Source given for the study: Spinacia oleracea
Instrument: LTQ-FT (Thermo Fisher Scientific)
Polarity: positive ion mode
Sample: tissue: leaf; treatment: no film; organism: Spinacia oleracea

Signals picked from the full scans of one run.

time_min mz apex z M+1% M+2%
7.10 629.241 1.9e5 1 25 4
7.10 677.181 9.9e4 - - -
7.10 335.064 5.6e4 - - -
7.18 543.133 8.7e4 1 23 -
7.18 522.204 4.8e4 1 20 -
7.24 348.071 1.7e5 - - -
7.24 664.118 1.4e5 - - -
7.24 534.146 6.4e4 - - -
7.24 255.098 5.8e4 - - -
7.43 460.203 9.6e4 1 22 -
7.52 478.142 5.7e4 2 45 -
7.55 307.084 1.7e5 2 24 -
7.55 613.160 4.9e4 1 20 14
7.64 235.181 5.3e4 1 21 -
7.75 308.091 1.4e5 1 10 5
8.18 235.181 5.1e4 - - -
8.27 235.180 4.2e4 - - -
8.33 307.083 1.5e5 2 21 -
8.33 613.160 3.6e4 1 19 -
8.48 235.181 4.8e4 - - -
9.01 235.181 4.9e4 1 15 -
9.56 308.091 1.3e5 - - -
9.59 235.181 4.6e4 - - -
9.92 235.181 5.1e4 1 18 -
10.19 235.181 4.5e4 - - -
10.30 348.071 7.1e4 - - -
10.33 308.091 4.4e5 - - -
10.33 500.119 9.2e4 - - -
10.48 390.103 1.1e5 1 16 -
10.63 235.181 4.9e4 - - -
10.82 235.181 4.9e4 1 15 -
11.32 235.181 4.7e4 - - -
11.48 198.076 3.7e4 1 11 -
11.51 198.076 4.9e4 1 9 -
11.54 235.181 5.1e4 - - -
12.07 344.487 4.5e4 - - -
12.10 332.134 3.4e4 - - -
12.16 235.181 5.2e4 - - -
12.19 153.542 3.4e4 - - -
12.21 307.083 9.6e5 1 1 -
